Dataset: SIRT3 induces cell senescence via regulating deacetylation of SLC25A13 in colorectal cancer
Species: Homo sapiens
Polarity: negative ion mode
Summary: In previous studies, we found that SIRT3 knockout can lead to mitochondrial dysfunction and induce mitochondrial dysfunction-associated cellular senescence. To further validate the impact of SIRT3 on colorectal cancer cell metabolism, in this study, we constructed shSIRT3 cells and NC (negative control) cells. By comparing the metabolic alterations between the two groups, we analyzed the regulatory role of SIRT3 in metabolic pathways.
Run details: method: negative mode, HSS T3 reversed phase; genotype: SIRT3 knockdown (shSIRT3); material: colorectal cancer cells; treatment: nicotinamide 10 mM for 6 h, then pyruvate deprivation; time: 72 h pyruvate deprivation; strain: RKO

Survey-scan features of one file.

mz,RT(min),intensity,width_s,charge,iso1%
197.901,2.20,8.3e5,32,-,-
214.879,2.20,7.5e5,16,-,-
209.832,2.20,6.3e5,12,-,-
187.872,2.20,4.3e5,21,-,-
352.853,2.20,4.2e5,19,-,-
170.869,2.20,4.2e5,31,-,-
201.801,2.20,3.5e5,11,-,-
136.908,2.20,2.9e5,47,-,-
216.875,2.20,2.3e5,15,-,-
299.918,2.20,2.1e5,32,-,-
143.863,2.20,2.1e5,16,-,-
274.858,2.20,1.8e5,20,-,-
360.070,2.20,1.7e5,10,-,-
215.867,2.22,1.2e6,24,-,-
90.026,2.22,1.1e6,33,-,-
122.892,2.22,5.2e5,44,-,-
159.858,2.22,2.8e5,22,-,-
224.826,2.22,2.7e5,10,-,-
404.129,2.22,2.7e5,11,-,-
297.826,2.22,2.0e5,25,-,-
309.855,2.22,1.9e5,16,-,-
338.858,2.22,1.8e5,15,-,-
349.866,2.22,1.6e5,23,-,-
208.933,2.22,1.5e5,18,-,-
241.891,2.24,3.5e5,50,-,-
242.886,2.24,1.6e5,18,-,-
113.059,2.24,1.6e5,9,-,-
129.974,2.25,2.8e5,44,-,-
211.873,2.25,2.0e5,19,-,-
136.026,2.27,1.1e6,5,-,-
133.049,2.27,2.7e5,30,-,-
134.978,2.29,2.8e5,7,-,-
213.888,2.29,1.7e5,23,-,-
237.896,2.29,1.6e5,18,-,-
445.979,2.30,2.7e5,13,-,-
257.818,2.30,2.1e5,32,-,-
119.945,2.30,2.1e5,29,-,-
726.971,2.30,1.7e5,15,-,-
444.031,2.30,1.6e5,10,-,-
271.005,2.32,3.9e5,31,-,-
414.042,2.32,2.8e5,14,-,-
124.889,2.32,2.1e5,14,-,-
255.821,2.32,1.8e5,22,-,-
159.892,2.32,1.7e5,21,-,-
540.065,2.32,1.6e5,12,-,-
518.083,2.33,1.9e6,29,1,18
78.957,2.33,1.5e6,7,-,-
146.964,2.33,7.8e5,44,-,-
217.082,2.33,5.8e5,10,-,-
157.861,2.33,4.1e5,29,-,-
199.898,2.33,3.3e5,29,-,-
236.928,2.33,2.0e5,47,-,-
393.945,2.33,1.8e5,22,-,-
228.922,2.33,1.8e5,26,-,-
136.026,2.35,1.5e6,5,-,-
135.024,2.35,6.1e5,8,-,-
192.988,2.35,3.2e5,27,-,-
241.082,2.35,2.5e5,11,-,-
444.971,2.35,2.3e5,11,-,-
178.049,2.35,1.8e5,13,-,-
644.027,2.35,1.7e5,18,-,-
338.829,2.35,1.7e5,7,-,-
394.091,2.35,1.6e5,15,-,-
501.911,2.35,1.5e5,6,-,-
103.918,2.37,9.4e5,8,-,-
289.936,2.37,3.6e5,13,-,-
179.935,2.37,2.4e5,29,-,-
347.940,2.38,3.6e5,29,-,-
156.893,2.38,1.5e5,14,-,-
232.081,2.40,8.0e5,28,-,-
111.007,2.40,2.6e5,18,-,-
89.026,2.42,1.9e5,7,-,-
215.127,2.42,1.5e5,22,-,-
438.890,2.43,1.5e5,13,-,-
365.938,2.43,1.5e5,15,-,-
350.948,2.45,1.5e5,15,-,-
238.951,2.47,3.0e5,26,-,-
313.932,2.47,1.5e5,26,-,-
136.026,2.48,2.1e6,8,-,-
128.028,2.48,1.8e5,22,-,-
78.957,2.50,1.4e6,13,-,-
137.034,2.50,5.3e5,28,-,-
694.960,2.50,2.6e5,41,-,-
172.010,2.50,1.9e5,17,-,-
288.876,2.52,1.6e6,25,-,-
290.873,2.52,1.5e6,25,-,-
292.870,2.52,4.5e5,26,-,-
226.927,2.52,2.7e5,24,-,-
277.957,2.52,2.0e5,24,-,-
518.923,2.52,1.8e5,15,-,-
798.030,2.52,1.8e5,26,-,-
262.900,2.52,1.7e5,15,-,-
135.040,2.52,1.5e5,7,-,-
135.036,2.53,5.7e5,29,-,-
269.924,2.53,3.9e5,26,-,-
297.869,2.53,2.3e5,11,-,-
338.919,2.53,2.3e5,30,-,-
789.033,2.53,1.7e5,14,-,-
372.994,2.55,4.2e5,21,-,-
315.929,2.55,3.4e5,26,-,-
311.935,2.55,3.2e5,23,-,-
220.007,2.55,3.0e5,24,-,-
128.037,2.55,2.1e5,12,-,-
272.968,2.55,1.5e5,17,-,-
96.836,2.56,5.0e5,5,-,-
226.011,2.56,3.8e5,10,-,-
263.936,2.56,3.2e5,16,-,-
381.941,2.56,3.2e5,11,-,-
363.997,2.56,3.1e5,12,-,-
270.932,2.56,2.8e5,19,-,-
317.992,2.56,2.4e5,10,-,-
293.051,2.56,2.4e5,10,-,-
231.097,2.56,2.3e5,14,-,-
96.018,2.56,2.1e5,13,-,-
219.927,2.56,2.0e5,9,-,-
365.991,2.56,2.0e5,8,-,-
284.925,2.56,1.9e5,12,-,-
275.026,2.56,1.9e5,15,-,-
411.996,2.56,1.8e5,10,-,-
84.949,2.56,1.8e5,21,-,-
358.995,2.56,1.6e5,11,-,-
325.958,2.58,1.5e6,25,-,-
272.957,2.58,1.5e6,16,-,-
185.992,2.58,7.9e5,15,-,-
321.963,2.58,6.8e5,27,-,-
213.011,2.58,6.8e5,15,-,-
268.962,2.58,6.5e5,14,-,-
251.958,2.58,4.4e5,25,-,-
190.964,2.58,4.4e5,27,-,-
233.007,2.58,4.1e5,26,-,-
298.904,2.58,4.1e5,15,-,-
357.001,2.58,3.5e5,9,-,-
362.990,2.58,3.5e5,15,-,-
244.962,2.58,3.2e5,15,-,-
124.013,2.58,2.9e5,17,-,-
318.075,2.58,2.7e5,19,-,-
192.965,2.58,2.5e5,18,-,-
295.872,2.58,2.4e5,17,-,-
290.955,2.58,2.4e5,12,-,-
300.902,2.58,2.2e5,11,-,-
129.031,2.58,2.1e5,9,-,-
164.010,2.58,2.1e5,10,-,-
247.993,2.58,2.0e5,16,-,-
90.990,2.58,1.9e5,22,-,-
291.876,2.58,1.7e5,7,-,-
108.018,2.58,1.7e5,13,-,-
310.996,2.58,1.6e5,6,-,-
257.992,2.58,1.5e5,13,-,-
203.017,2.60,1.8e6,28,-,-
227.959,2.60,1.7e6,15,-,-
273.965,2.60,1.2e6,14,1,11
279.059,2.60,9.4e5,10,-,-
282.961,2.60,8.3e5,26,-,-
167.019,2.60,6.6e5,17,-,-
286.055,2.60,6.5e5,12,-,-
217.930,2.60,6.4e5,15,-,-
632.528,2.60,5.7e5,26,-,-
252.899,2.60,5.1e5,13,-,-
253.907,2.60,5.0e5,16,-,-
262.928,2.60,4.7e5,17,-,-
319.992,2.60,3.7e5,15,-,-
254.896,2.60,3.3e5,11,-,-
309.988,2.60,3.0e5,9,-,-
255.904,2.60,3.0e5,13,-,-
280.926,2.60,2.9e5,20,-,-
187.989,2.60,2.7e5,12,-,-
183.969,2.60,2.1e5,6,-,-
229.959,2.60,2.1e5,15,-,-
507.796,2.60,2.0e5,65,-,-
431.984,2.60,1.7e5,9,-,-
321.988,2.60,1.5e5,6,-,-
160.060,2.61,1.6e6,18,-,-
196.021,2.61,1.4e6,19,-,-
173.003,2.61,1.1e6,25,-,-
134.022,2.61,6.0e5,17,-,-
284.956,2.61,4.0e5,26,-,-
244.045,2.61,4.0e5,7,-,-
257.077,2.61,3.5e5,9,-,-
260.903,2.61,3.0e5,23,-,-
297.963,2.61,2.8e5,23,-,-
232.959,2.61,2.2e5,26,-,-
272.932,2.61,1.9e5,7,-,-
345.965,2.61,1.9e5,6,-,-
316.984,2.61,1.8e5,10,-,-
385.979,2.61,1.6e5,11,-,-
315.895,2.61,1.6e5,14,-,-
139.024,2.61,1.5e5,11,-,-
264.925,2.61,1.5e5,11,-,-
181.035,2.63,1.7e6,22,-,-
151.024,2.63,9.1e5,16,-,-
251.041,2.63,7.5e5,11,-,-
198.025,2.63,7.2e5,17,-,-
348.948,2.63,6.6e5,28,-,-
170.044,2.63,4.4e5,23,-,-
302.942,2.63,3.5e5,31,-,-
136.038,2.63,2.4e5,67,-,-
277.935,2.63,2.4e5,11,-,-
383.938,2.63,2.2e5,8,-,-
374.989,2.63,2.0e5,5,-,-
401.967,2.63,2.0e5,6,-,-
326.988,2.63,2.0e5,12,-,-
254.989,2.63,1.8e5,7,-,-
280.961,2.65,1.7e6,19,1,7
275.958,2.65,8.0e5,26,-,-
224.926,2.65,7.1e5,27,-,-
397.887,2.65,5.0e5,29,-,-
260.933,2.65,4.2e5,13,-,-
516.923,2.65,3.2e5,16,-,-
185.030,2.65,2.6e5,18,-,-
289.067,2.65,2.5e5,15,-,-
301.906,2.65,2.0e5,24,-,-
150.017,2.65,1.9e5,16,-,-
226.922,2.65,1.9e5,8,-,-
275.844,2.65,1.7e5,8,-,-
204.020,2.65,1.6e5,12,-,-
214.927,2.65,1.6e5,8,-,-
197.030,2.65,1.6e5,18,-,-
186.864,2.65,1.6e5,11,-,-
277.841,2.65,1.5e5,23,-,-
223.962,2.65,1.5e5,8,-,-
695.968,2.66,5.5e5,40,1,27
182.990,2.66,2.3e5,11,-,-
426.890,2.68,3.1e5,27,-,-
396.880,2.68,2.6e5,30,-,-
428.891,2.68,1.7e5,10,-,-
387.859,2.68,1.5e5,26,-,-
103.918,2.70,1.1e6,17,-,-
224.920,2.70,3.2e5,42,-,-
656.988,2.70,2.1e5,17,-,-
288.119,2.70,2.0e5,11,-,-
705.997,2.71,1.6e6,33,1,24
252.915,2.71,4.4e5,42,-,-
726.971,2.71,2.0e5,16,-,-
305.930,2.71,1.7e5,14,-,-
156.893,2.71,1.6e5,11,-,-
302.098,2.73,2.6e5,12,-,-
660.990,2.73,2.1e5,31,-,-
566.049,2.73,1.7e5,40,-,-
263.043,2.73,1.6e5,21,-,-
195.809,2.75,8.0e5,10,-,-
199.803,2.75,5.0e5,10,-,-
727.978,2.75,2.1e5,21,-,-
209.918,2.75,1.7e5,9,-,-
103.918,2.76,1.2e6,11,-,-
197.806,2.76,1.0e6,10,-,-
461.974,2.76,4.3e5,12,-,-
384.031,2.76,2.9e5,10,-,-
297.826,2.76,2.5e5,11,-,-
506.971,2.76,2.2e5,10,-,-
296.080,2.76,1.9e5,23,-,-
299.918,2.76,1.7e5,11,-,-
222.829,2.76,1.6e5,22,-,-
146.937,2.78,1.4e6,69,-,-
659.988,2.78,8.0e5,36,-,-
168.065,2.80,4.9e5,12,-,-
224.826,2.80,1.6e5,14,-,-
565.046,2.81,7.5e5,84,-,-
164.056,2.81,7.0e5,14,-,-
661.990,2.81,1.9e5,12,-,-
722.986,2.81,1.5e5,45,-,-
90.026,2.88,9.0e5,25,-,-
277.860,2.88,1.9e5,14,-,-
174.976,2.88,1.6e5,19,-,-
307.033,2.90,1.4e6,32,1,13
364.081,2.90,9.1e5,9,1,18
348.042,2.90,4.7e5,15,1,19
161.874,2.90,3.3e5,31,-,-
199.885,2.90,1.9e5,34,-,-
78.957,2.91,1.2e6,12,-,-
141.866,2.93,4.3e5,40,-,-
143.863,2.93,2.4e5,31,-,-
697.966,2.93,2.4e5,27,-,-
243.880,2.93,1.8e5,14,-,-
191.853,2.95,3.7e5,35,-,-
218.943,2.95,2.2e5,17,-,-
279.857,2.95,1.6e5,14,-,-
96.968,2.98,2.1e6,7,-,-
241.883,2.98,3.0e5,19,-,-
287.956,2.98,2.4e5,14,-,-
550.144,2.98,1.8e5,14,-,-
215.946,2.98,1.5e5,17,-,-
302.032,3.00,6.8e5,17,-,-
201.995,3.00,2.8e5,17,-,-
251.912,3.00,2.5e5,16,-,-
141.911,3.00,2.4e5,40,-,-
206.914,3.01,1.3e6,15,-,-
261.941,3.01,8.9e5,16,-,-
362.874,3.01,5.1e5,73,-,-
233.934,3.01,3.9e5,19,-,-
233.945,3.01,3.8e5,16,-,-
347.030,3.01,2.5e5,16,-,-
304.032,3.01,2.3e5,14,-,-
208.027,3.01,2.2e5,13,-,-
128.876,3.01,1.5e5,34,-,-
158.845,3.01,1.5e5,25,-,-
216.943,3.03,1.9e6,17,1,7
159.877,3.03,4.4e5,43,-,-
208.911,3.03,3.4e5,16,-,-
301.024,3.03,1.6e5,16,-,-
99.007,3.05,8.6e5,34,-,-
185.005,3.05,4.3e5,16,-,-
257.946,3.05,4.2e5,16,-,-
172.953,3.05,3.9e5,16,-,-
288.964,3.05,3.6e5,15,-,-
257.027,3.05,2.3e5,15,-,-
229.936,3.05,2.2e5,55,-,-
284.930,3.05,2.1e5,16,-,-
214.995,3.05,1.9e5,14,-,-
202.071,3.05,1.5e5,9,-,-
91.002,3.06,1.2e6,57,-,-
96.836,3.06,3.0e5,14,-,-
352.011,3.08,2.5e5,8,-,-
638.062,3.08,2.1e5,47,-,-
402.993,3.08,1.6e5,32,-,-
188.055,3.10,1.2e6,15,-,-
78.957,3.10,9.3e5,41,-,-
361.088,3.10,7.9e5,8,-,-
248.022,3.10,2.7e5,25,-,-
606.032,3.10,2.5e5,22,-,-
622.066,3.10,2.0e5,27,-,-
166.049,3.11,1.9e5,62,-,-
633.031,3.13,1.0e6,36,2,46
185.864,3.13,2.3e5,33,-,-
604.056,3.13,2.0e5,22,-,-
231.097,3.15,4.4e5,15,-,-
634.033,3.15,3.6e5,35,-,-
656.072,3.15,3.3e5,41,-,-
606.138,3.15,1.6e5,30,-,-
103.918,3.16,1.3e6,9,-,-
438.117,3.16,7.4e5,28,1,23
468.127,3.16,2.7e5,22,-,-
790.077,3.16,2.5e5,17,-,-
655.064,3.16,2.0e5,32,-,-
421.946,3.18,2.9e5,22,-,-
282.978,3.18,1.8e5,24,-,-
317.019,3.20,6.6e5,17,-,-
609.080,3.20,4.8e5,49,-,-
793.086,3.20,2.8e5,24,-,-
423.947,3.20,2.1e5,22,-,-
437.941,3.20,2.0e5,28,-,-
145.929,3.20,1.8e5,36,-,-
255.959,3.20,1.6e5,26,-,-
112.984,3.21,2.0e6,4,-,-
791.085,3.21,7.3e5,22,-,-
280.012,3.21,4.2e5,22,-,-
344.004,3.21,3.1e5,16,-,-
230.011,3.21,2.0e5,13,-,-
265.988,3.23,1.1e6,16,-,-
275.009,3.23,7.3e5,28,-,-
321.014,3.23,7.0e5,23,-,-
392.944,3.23,3.1e5,33,-,-
296.962,3.23,2.5e5,15,-,-
390.869,3.23,2.0e5,36,-,-
130.085,3.25,1.2e6,19,-,-
411.085,3.25,6.8e5,16,1,19
361.106,3.25,5.8e5,14,1,15
406.103,3.25,5.1e5,13,-,-
474.079,3.25,4.0e5,12,-,-
306.991,3.25,3.2e5,15,-,-
337.043,3.25,2.9e5,21,-,-
360.097,3.25,2.8e5,13,-,-
256.093,3.25,2.0e5,15,-,-
219.050,3.25,1.5e5,41,-,-
293.007,3.26,6.9e5,15,-,-
147.028,3.26,4.5e5,31,-,-
792.088,3.26,2.7e5,17,-,-
365.101,3.26,2.6e5,11,-,-
353.077,3.26,1.7e5,13,-,-
298.959,3.26,1.6e5,16,-,-
264.980,3.26,1.6e5,11,-,-
634.534,3.26,1.5e5,22,-,-
473.072,3.28,7.7e5,11,-,-
274.021,3.28,4.7e5,17,-,-
267.984,3.28,3.6e5,16,-,-
606.112,3.28,3.6e5,75,-,-
326.109,3.28,2.3e5,15,-,-
275.019,3.28,1.9e5,16,-,-
698.075,3.28,1.5e5,15,-,-
456.082,3.29,2.0e5,14,-,-
433.947,3.29,1.6e5,14,-,-
199.096,3.29,1.5e5,44,-,-
112.984,3.31,2.0e6,7,-,-
323.027,3.31,1.9e6,39,-,-
428.074,3.31,1.9e5,11,-,-
215.008,3.33,3.4e5,39,-,-
392.074,3.35,4.7e5,39,-,-
700.995,3.35,2.2e5,38,-,-
705.000,3.35,1.6e5,34,-,-
151.024,3.36,6.1e5,20,-,-
324.031,3.36,2.6e5,21,-,-
329.991,3.36,2.2e5,12,-,-
92.927,3.36,2.0e5,12,-,-
317.964,3.36,1.6e5,11,-,-
132.866,3.38,1.4e6,36,-,-
318.075,3.38,1.9e5,7,-,-
324.998,3.38,1.7e5,11,-,-
342.095,3.39,2.0e6,36,1,14
707.999,3.39,3.8e5,53,1,30
383.121,3.39,2.0e5,6,-,-
841.064,3.41,5.3e5,14,1,28
